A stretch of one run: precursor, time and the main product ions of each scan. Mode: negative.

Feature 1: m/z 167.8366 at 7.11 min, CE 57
{132.868 1000 / 167.837 104}

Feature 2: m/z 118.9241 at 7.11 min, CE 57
{99.926 129 / 101.924 122 / 101.930 26 / 118.924 1000}

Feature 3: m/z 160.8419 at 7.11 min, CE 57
{99.926 194 / 116.929 529 / 125.900 138 / 142.925 109 / 160.842 1000}

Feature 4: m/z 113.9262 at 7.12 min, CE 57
{68.626 73 / 74.697 70 / 75.061 67 / 97.931 754 / 111.240 75 / 113.926 1000}

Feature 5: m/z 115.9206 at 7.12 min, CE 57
{99.926 1000 / 115.921 919}

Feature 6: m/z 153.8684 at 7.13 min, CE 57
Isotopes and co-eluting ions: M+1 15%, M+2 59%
{52.614 59 / 68.202 50 / 78.669 52 / 91.194 54 / 153.869 1000}

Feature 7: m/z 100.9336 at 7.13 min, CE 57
{79.051 44 / 83.931 46 / 100.934 1000}

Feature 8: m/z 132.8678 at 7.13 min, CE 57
{99.926 123 / 115.921 888 / 132.868 1000}

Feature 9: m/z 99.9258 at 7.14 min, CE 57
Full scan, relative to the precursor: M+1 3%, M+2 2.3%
{75.052 8 / 89.099 10 / 99.926 1000}

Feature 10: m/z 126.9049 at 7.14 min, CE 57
{73.335 18 / 73.441 20 / 93.597 25 / 123.200 18 / 126.905 1000}

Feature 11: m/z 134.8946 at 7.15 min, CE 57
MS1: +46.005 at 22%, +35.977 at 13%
{69.073 9 / 99.926 231 / 104.930 12 / 117.919 11 / 134.895 1000}

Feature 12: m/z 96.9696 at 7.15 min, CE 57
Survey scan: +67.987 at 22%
{69.035 20 / 78.959 1000 / 96.970 141}

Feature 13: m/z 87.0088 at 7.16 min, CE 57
{72.558 1000}

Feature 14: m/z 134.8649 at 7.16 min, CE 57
{52.949 27 / 97.984 26 / 99.926 497 / 128.143 30 / 134.865 1000}

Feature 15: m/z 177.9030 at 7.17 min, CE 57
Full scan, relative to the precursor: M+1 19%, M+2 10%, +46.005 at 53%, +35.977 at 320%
{71.880 12 / 99.926 222 / 140.894 12 / 177.903 1000}

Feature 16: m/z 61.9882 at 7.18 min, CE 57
{61.988 1000}

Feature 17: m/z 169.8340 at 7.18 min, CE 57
{129.846 20 / 132.868 332 / 134.865 1000 / 134.895 36 / 135.043 22 / 169.834 196}

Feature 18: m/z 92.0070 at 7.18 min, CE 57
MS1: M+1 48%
{57.045 1000 / 59.838 742 / 62.174 751 / 67.908 756 / 68.391 830 / 85.757 720}

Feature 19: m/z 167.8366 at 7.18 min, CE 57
{132.868 1000 / 167.837 106}

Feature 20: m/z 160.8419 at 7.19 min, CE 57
{96.019 47 / 99.926 85 / 109.149 38 / 116.928 338 / 125.899 82 / 142.924 44 / 160.842 1000}

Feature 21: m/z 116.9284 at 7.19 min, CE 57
{99.926 679 / 100.926 32 / 116.929 1000}

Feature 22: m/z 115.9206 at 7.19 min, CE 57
{99.926 830 / 115.921 1000}

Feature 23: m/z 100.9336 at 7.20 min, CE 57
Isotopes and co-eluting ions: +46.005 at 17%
{94.873 91 / 100.934 1000}

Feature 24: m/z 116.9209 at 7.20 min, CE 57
{99.926 1000 / 100.926 47}

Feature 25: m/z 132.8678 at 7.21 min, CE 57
{85.958 18 / 99.926 39 / 115.921 302 / 132.868 1000}

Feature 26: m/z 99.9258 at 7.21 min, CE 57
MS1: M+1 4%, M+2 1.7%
{52.072 13 / 81.108 18 / 98.093 14 / 99.926 1000}

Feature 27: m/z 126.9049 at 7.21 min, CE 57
{54.319 22 / 55.876 23 / 60.834 19 / 70.792 24 / 75.369 19 / 126.905 1000}

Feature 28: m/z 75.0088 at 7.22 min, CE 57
{71.598 85 / 75.009 1000}

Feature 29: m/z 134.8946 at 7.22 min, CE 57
{99.926 176 / 112.867 18 / 134.895 1000}

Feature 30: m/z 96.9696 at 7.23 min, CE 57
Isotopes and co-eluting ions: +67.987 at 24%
{78.959 1000 / 96.970 104}

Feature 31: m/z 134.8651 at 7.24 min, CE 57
{61.145 16 / 62.665 20 / 64.173 19 / 77.177 16 / 98.330 16 / 99.926 159 / 102.687 16 / 115.771 17 / 122.277 18 / 134.865 1000}

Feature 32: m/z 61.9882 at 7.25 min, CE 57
{61.988 1000}

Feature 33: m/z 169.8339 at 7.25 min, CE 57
{126.881 33 / 132.868 301 / 134.865 1000 / 169.834 148}

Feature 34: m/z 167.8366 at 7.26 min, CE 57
{132.868 1000 / 167.837 153}

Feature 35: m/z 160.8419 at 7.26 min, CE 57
{99.925 33 / 116.929 121 / 123.901 22 / 125.900 28 / 142.924 23 / 160.842 1000}

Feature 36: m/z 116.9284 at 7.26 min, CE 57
{99.926 721 / 100.926 22 / 116.928 1000}

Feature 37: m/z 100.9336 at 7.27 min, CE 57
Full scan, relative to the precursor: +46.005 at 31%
{99.926 1000 / 100.926 70 / 100.934 84 / 100.944 12 / 100.968 15}

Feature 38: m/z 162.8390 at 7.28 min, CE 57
{70.959 22 / 118.992 39 / 162.839 1000}

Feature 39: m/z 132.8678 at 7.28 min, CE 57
{92.036 15 / 97.931 12 / 99.926 35 / 115.921 131 / 132.868 1000}

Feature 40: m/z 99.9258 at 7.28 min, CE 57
{66.574 18 / 74.586 20 / 88.832 18 / 99.926 1000}

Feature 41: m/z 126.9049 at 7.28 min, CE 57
{109.919 23 / 114.102 26 / 126.905 1000}

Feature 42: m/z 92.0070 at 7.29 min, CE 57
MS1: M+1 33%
{77.548 1000}

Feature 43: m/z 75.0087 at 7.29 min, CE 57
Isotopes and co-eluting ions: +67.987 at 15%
{68.658 52 / 72.993 59 / 75.009 1000}

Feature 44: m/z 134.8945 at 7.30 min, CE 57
{64.041 33 / 99.926 251 / 134.895 1000}

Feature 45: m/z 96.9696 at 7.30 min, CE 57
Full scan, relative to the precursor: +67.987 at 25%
{78.959 1000 / 96.969 131}

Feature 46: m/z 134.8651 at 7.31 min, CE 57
{80.383 13 / 99.926 66 / 134.865 1000}

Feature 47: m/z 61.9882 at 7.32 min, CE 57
{61.988 1000}

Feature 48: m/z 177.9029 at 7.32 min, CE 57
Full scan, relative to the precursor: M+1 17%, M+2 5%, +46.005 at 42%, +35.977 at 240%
{52.009 21 / 58.191 17 / 92.239 17 / 99.926 256 / 177.903 1000}

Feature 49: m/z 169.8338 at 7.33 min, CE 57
{104.916 25 / 123.092 27 / 126.881 48 / 132.868 330 / 134.865 1000 / 138.819 24 / 164.150 26 / 169.834 247}

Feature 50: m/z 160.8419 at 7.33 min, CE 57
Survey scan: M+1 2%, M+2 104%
{99.926 33 / 116.929 93 / 123.902 28 / 125.900 49 / 129.126 31 / 160.842 1000}

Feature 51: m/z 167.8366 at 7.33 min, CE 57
{52.066 24 / 132.868 1000 / 158.915 24 / 167.837 143}

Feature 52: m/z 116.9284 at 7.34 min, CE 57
{99.926 661 / 100.926 23 / 116.928 1000}

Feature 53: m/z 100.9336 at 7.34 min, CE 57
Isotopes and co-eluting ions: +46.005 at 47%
{83.997 211 / 100.933 1000}

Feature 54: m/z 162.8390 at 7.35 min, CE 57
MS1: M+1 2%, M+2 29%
{78.909 21 / 118.993 43 / 160.196 22 / 162.839 1000}

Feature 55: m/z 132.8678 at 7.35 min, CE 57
{85.911 14 / 115.921 109 / 129.112 13 / 132.868 1000}

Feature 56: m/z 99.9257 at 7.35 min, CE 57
{50.766 36 / 52.239 36 / 53.024 34 / 54.783 32 / 71.179 35 / 99.926 1000}

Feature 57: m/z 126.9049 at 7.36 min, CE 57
{62.329 22 / 83.995 22 / 85.710 23 / 126.905 1000}

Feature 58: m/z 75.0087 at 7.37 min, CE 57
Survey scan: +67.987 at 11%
{54.367 62 / 55.565 53 / 57.621 61 / 71.836 53 / 75.009 1000}

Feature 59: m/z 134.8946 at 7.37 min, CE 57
{88.900 60 / 99.926 269 / 110.860 65 / 134.895 1000}

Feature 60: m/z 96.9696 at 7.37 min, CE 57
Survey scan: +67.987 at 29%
{78.959 1000 / 96.970 125}

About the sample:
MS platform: Thermo Q Exactive HF hybrid Orbitrap
Sample: run type: blank
Study: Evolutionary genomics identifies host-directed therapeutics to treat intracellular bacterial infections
